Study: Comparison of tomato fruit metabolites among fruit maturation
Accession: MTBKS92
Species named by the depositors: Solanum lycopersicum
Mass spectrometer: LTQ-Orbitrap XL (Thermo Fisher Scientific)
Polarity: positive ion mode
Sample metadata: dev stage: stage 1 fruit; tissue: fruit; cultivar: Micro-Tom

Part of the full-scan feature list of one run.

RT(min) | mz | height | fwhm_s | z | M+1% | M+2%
14.21 | 206.081 | 4.8e4 | 10 | - | - | -
14.21 | 351.203 | 4.4e4 | 12 | - | - | -
14.23 | 212.092 | 3.0e5 | 10 | - | - | -
14.23 | 237.087 | 2.3e5 | 10 | - | - | -
14.23 | 254.102 | 2.2e5 | 10 | - | - | -
14.23 | 248.113 | 1.5e5 | 12 | - | - | -
14.23 | 198.097 | 1.4e5 | 8 | - | - | -
14.23 | 204.087 | 1.3e5 | 10 | - | - | -
14.23 | 238.071 | 9.7e4 | 8 | - | - | -
14.23 | 104.071 | 6.2e4 | 8 | - | - | -
14.23 | 161.044 | 5.2e4 | 8 | - | - | -
14.23 | 280.995 | 4.1e4 | 12 | - | - | -
14.26 | 789.209 | 9.9e4 | 10 | 1 | 31 | -
14.26 | 306.191 | 5.3e4 | 65 | - | - | -
14.26 | 198.638 | 4.3e4 | 12 | - | - | -
14.26 | 137.096 | 4.0e4 | 41 | - | - | -
14.28 | 135.117 | 2.7e5 | 12 | 1 | 11 | -
14.28 | 333.191 | 2.0e5 | 12 | 1 | 19 | -
14.28 | 700.281 | 1.9e5 | 8 | 1 | 29 | -
14.28 | 540.229 | 1.8e5 | 10 | 1 | 25 | -
14.28 | 107.086 | 4.8e4 | 10 | - | - | -
14.28 | 332.207 | 4.7e4 | 192 | - | - | -
14.28 | 297.170 | 4.6e4 | 13 | - | - | -
14.32 | 153.127 | 2.0e5 | 12 | 1 | 13 | -
14.32 | 350.217 | 1.2e5 | 13 | 1 | 17 | -
14.32 | 315.180 | 1.2e5 | 12 | 1 | 24 | -
14.32 | 387.201 | 6.0e4 | 10 | - | - | -
14.32 | 378.249 | 5.2e4 | 15 | - | - | -
14.32 | 237.187 | 4.0e4 | 469 | - | - | -
14.32 | 336.202 | 3.8e4 | 181 | - | - | -
14.35 | 615.241 | 1.1e5 | 10 | 1 | 30 | -
14.35 | 1146.754 | 4.2e4 | 284 | - | - | -
14.35 | 184.175 | 3.9e4 | 10 | - | - | -
14.38 | 243.123 | 2.5e5 | 15 | 1 | 14 | -
14.38 | 369.118 | 1.4e5 | 12 | 1 | 20 | -
14.38 | 225.112 | 1.1e5 | 15 | 1 | 14 | -
14.38 | 207.102 | 6.0e4 | 12 | - | - | -
14.38 | 445.134 | 5.3e4 | 14 | - | - | -
14.38 | 177.055 | 5.2e4 | 15 | - | - | -
14.38 | 362.217 | 4.5e4 | 299 | - | - | -
14.38 | 468.244 | 4.3e4 | 12 | - | - | -
14.38 | 159.029 | 4.1e4 | 21 | - | - | -
14.40 | 304.175 | 1.1e5 | 14 | 1 | 15 | -
14.40 | 502.228 | 8.5e4 | 9 | - | - | -
14.40 | 556.204 | 7.4e4 | 8 | - | - | -
14.40 | 669.361 | 4.9e4 | 8 | - | - | -
14.40 | 271.154 | 4.4e4 | 162 | - | - | -
14.40 | 366.212 | 4.3e4 | 12 | - | - | -
14.43 | 254.102 | 2.4e5 | 19 | - | - | -
14.43 | 444.244 | 5.9e4 | 12 | - | - | -
14.43 | 602.245 | 3.9e4 | 10 | - | - | -
14.43 | 335.184 | 3.8e4 | 13 | - | - | -
14.49 | 582.276 | 1.8e5 | 25 | 1 | 28 | -
14.49 | 238.071 | 1.2e5 | 21 | - | - | -
14.49 | 206.081 | 6.2e4 | 21 | - | - | -
14.49 | 384.223 | 5.7e4 | 10 | - | - | -
14.51 | 166.086 | 2.3e5 | 21 | - | - | -
14.51 | 195.085 | 1.0e5 | 19 | - | - | -
14.51 | 605.238 | 9.4e4 | 11 | 1 | 26 | -
14.51 | 480.244 | 6.3e4 | 10 | - | - | -
14.51 | 224.055 | 5.3e4 | 17 | - | - | -
14.54 | 682.255 | 5.1e4 | 11 | - | - | -
14.56 | 180.087 | 1.6e5 | 21 | - | - | -
14.56 | 198.097 | 1.4e5 | 21 | - | - | -
14.56 | 339.107 | 3.8e4 | 12 | - | - | -
14.59 | 248.113 | 1.7e5 | 21 | 1 | 12 | -
14.59 | 236.092 | 9.8e4 | 19 | - | - | -
14.59 | 364.197 | 7.6e4 | 18 | - | - | -
14.59 | 476.306 | 7.1e4 | 11 | - | - | -
14.59 | 146.081 | 6.6e4 | 19 | - | - | -
14.59 | 214.107 | 5.8e4 | 21 | - | - | -
14.59 | 359.149 | 4.8e4 | 13 | - | - | -
14.59 | 198.642 | 4.7e4 | 18 | - | - | -
14.59 | 206.045 | 4.0e4 | 19 | - | - | -
14.62 | 430.255 | 2.8e5 | 12 | 1 | 23 | -
14.62 | 163.060 | 2.0e5 | 21 | - | - | -
14.62 | 204.087 | 1.5e5 | 19 | - | - | -
14.62 | 490.228 | 1.2e5 | 12 | 1 | 24 | -
14.62 | 702.297 | 8.4e4 | 12 | 1 | 35 | -
14.62 | 161.044 | 5.1e4 | 19 | - | - | -
14.62 | 225.149 | 4.5e4 | 15 | - | - | -
14.62 | 455.191 | 4.0e4 | 10 | - | - | -
14.64 | 473.202 | 1.1e5 | 13 | 1 | 27 | -
14.64 | 629.257 | 1.0e5 | 10 | 1 | 26 | -
14.64 | 404.228 | 4.2e4 | 36 | - | - | -
14.67 | 643.272 | 5.6e4 | 9 | 1 | 39 | -
14.67 | 170.670 | 4.4e4 | 14 | - | - | -
14.70 | 179.183 | 7.2e4 | 14 | - | - | -
14.70 | 479.202 | 6.8e4 | 10 | - | - | -
14.73 | 864.483 | 9.9e4 | 15 | 1 | 48 | -
14.73 | 473.213 | 7.7e4 | 10 | - | - | -
14.73 | 302.232 | 6.8e4 | 12 | - | - | -
14.73 | 317.243 | 4.3e4 | 12 | - | - | -
14.73 | 456.186 | 4.1e4 | 10 | - | - | -
14.73 | 635.248 | 4.1e4 | 12 | - | - | -
14.73 | 480.168 | 3.9e4 | 9 | - | - | -
14.76 | 470.159 | 5.0e4 | 10 | - | - | -
14.79 | 125.023 | 4.4e4 | 40 | - | - | -
14.82 | 237.087 | 2.9e5 | 40 | - | - | -
14.82 | 700.281 | 1.2e5 | 8 | 1 | 23 | -
14.82 | 192.066 | 7.2e4 | 40 | - | - | -
14.82 | 206.045 | 4.2e4 | 40 | - | - | -
14.82 | 352.233 | 3.9e4 | 296 | - | - | -
14.84 | 212.092 | 4.0e5 | 20 | - | - | -
14.84 | 198.097 | 1.5e5 | 40 | - | - | -
14.84 | 128.042 | 5.8e4 | 213 | - | - | -
14.84 | 318.191 | 5.0e4 | 305 | - | - | -
14.84 | 198.637 | 4.0e4 | 20 | - | - | -
14.84 | 230.117 | 3.9e4 | 40 | - | - | -
14.87 | 166.086 | 2.7e5 | 40 | - | - | -
14.87 | 248.113 | 2.3e5 | 40 | - | - | -
14.87 | 204.087 | 1.6e5 | 40 | - | - | -
14.87 | 219.076 | 7.3e4 | 40 | - | - | -
14.87 | 109.028 | 6.8e4 | 67 | - | - | -
14.87 | 235.184 | 4.9e4 | 30 | - | - | -
14.87 | 130.526 | 4.9e4 | 42 | - | - | -
14.87 | 235.175 | 4.4e4 | 10 | - | - | -
14.87 | 240.159 | 4.3e4 | 29 | - | - | -
14.87 | 325.113 | 3.8e4 | 37 | - | - | -
14.90 | 163.060 | 2.1e5 | 40 | - | - | -
14.90 | 556.239 | 1.0e5 | 10 | 1 | 29 | -
14.90 | 524.234 | 8.4e4 | 15 | 1 | 25 | -
14.90 | 309.004 | 5.9e4 | 702 | - | - | -
14.92 | 180.087 | 1.6e5 | 40 | - | - | -
14.92 | 354.176 | 1.5e5 | 15 | 1 | 16 | -
14.92 | 465.233 | 9.1e4 | 10 | 1 | 23 | -
14.92 | 290.196 | 8.7e4 | 16 | - | - | -
14.92 | 135.117 | 5.3e4 | 10 | - | - | -
14.92 | 503.191 | 4.0e4 | 13 | - | - | -
14.92 | 420.259 | 3.9e4 | 131 | - | - | -
14.95 | 482.259 | 1.8e5 | 10 | 1 | 24 | -
14.95 | 447.222 | 1.1e5 | 10 | 1 | 23 | -
14.95 | 304.121 | 5.7e4 | 13 | - | - | -
14.95 | 730.292 | 4.1e4 | 8 | - | - | -
14.98 | 254.102 | 2.8e5 | 40 | - | - | -
14.98 | 161.044 | 5.6e4 | 40 | - | - | -
15.01 | 510.218 | 5.2e4 | 12 | - | - | -
15.06 | 462.176 | 1.8e5 | 12 | 1 | 23 | -
15.06 | 231.106 | 1.1e5 | 39 | - | - | -
15.06 | 282.112 | 9.9e4 | 12 | 1 | 19 | -
15.06 | 104.071 | 8.9e4 | 40 | - | - | -
15.06 | 300.123 | 4.4e4 | 12 | - | - | -
15.06 | 657.251 | 4.4e4 | 10 | - | - | -
15.06 | 223.118 | 3.9e4 | 46 | - | - | -
15.09 | 338.196 | 1.3e5 | 12 | 1 | 19 | -
15.09 | 598.271 | 4.3e4 | 8 | - | - | -
15.12 | 294.134 | 8.5e4 | 12 | - | - | -
15.12 | 1028.497 | 4.1e4 | 24 | 1 | 61 | -
15.12 | 500.249 | 3.8e4 | 13 | - | - | -
15.15 | 700.281 | 6.9e4 | 10 | 1 | 34 | -
15.15 | 442.205 | 5.8e4 | 27 | - | - | -
15.15 | 446.238 | 5.4e4 | 12 | - | - | -
15.15 | 797.250 | 4.4e4 | 30 | - | - | -
15.18 | 465.281 | 1.7e5 | 30 | 1 | 24 | -
15.18 | 249.149 | 5.1e4 | 14 | - | - | -
15.18 | 369.118 | 4.2e4 | 12 | - | - | -
15.20 | 523.286 | 3.9e4 | 24 | - | - | -
15.23 | 225.149 | 4.0e5 | 12 | 1 | 12 | -
15.23 | 455.191 | 3.1e5 | 10 | 1 | 24 | -
15.23 | 207.138 | 1.5e5 | 14 | 1 | 17 | -
15.23 | 437.181 | 8.3e4 | 14 | 1 | 26 | -
15.23 | 527.121 | 7.6e4 | 12 | - | - | -
15.23 | 495.184 | 6.9e4 | 12 | - | - | -
15.23 | 146.081 | 6.8e4 | 40 | - | - | -
15.23 | 401.217 | 6.8e4 | 15 | - | - | -
15.23 | 249.060 | 5.5e4 | 14 | - | - | -
15.23 | 962.423 | 5.5e4 | 9 | - | - | -
15.23 | 419.170 | 4.5e4 | 14 | - | - | -
15.23 | 198.638 | 4.2e4 | 50 | - | - | -
15.23 | 909.444 | 4.0e4 | 12 | - | - | -
15.23 | 420.231 | 4.0e4 | 12 | - | - | -
15.23 | 136.076 | 4.0e4 | 65 | - | - | -
15.26 | 905.256 | 5.0e4 | 10 | - | - | -
15.29 | 414.233 | 6.6e4 | 10 | - | - | -
15.32 | 199.096 | 2.9e5 | 12 | 1 | 10 | -
15.32 | 181.086 | 8.9e4 | 14 | - | - | -
15.32 | 163.075 | 6.8e4 | 12 | - | - | -
15.32 | 343.139 | 5.6e4 | 12 | - | - | -
15.35 | 459.216 | 2.0e5 | 41 | 1 | 25 | -
15.37 | 214.180 | 2.2e5 | 12 | 1 | 9 | -
15.37 | 304.248 | 9.1e4 | 12 | - | - | -
15.37 | 484.200 | 4.4e4 | 13 | - | - | -
15.40 | 212.164 | 1.0e5 | 11 | - | - | -
15.40 | 303.090 | 7.9e4 | 13 | - | - | -
15.40 | 165.091 | 4.2e4 | 11 | - | - | -
15.43 | 308.124 | 8.9e4 | 14 | - | - | -
15.43 | 245.092 | 6.2e4 | 16 | - | - | -
15.46 | 273.087 | 1.6e5 | 14 | - | - | -
15.51 | 303.050 | 1.0e5 | 11 | 1 | 14 | -
15.51 | 295.092 | 4.1e4 | 24 | - | - | -
15.53 | 448.747 | 7.6e4 | 9 | 2 | 48 | -
15.53 | 630.277 | 6.1e4 | 11 | 1 | 34 | -
15.53 | 313.122 | 5.6e4 | 10 | - | - | -
15.53 | 482.260 | 4.2e4 | 13 | - | - | -
15.53 | 131.053 | 3.9e4 | 80 | - | - | -
15.56 | 730.292 | 8.1e4 | 10 | 1 | 38 | -
15.56 | 443.185 | 7.7e4 | 12 | - | - | -
15.58 | 163.060 | 1.8e5 | 152 | - | - | -
15.58 | 760.302 | 9.2e4 | 9 | 1 | 36 | -
15.58 | 455.191 | 8.1e4 | 12 | - | - | -
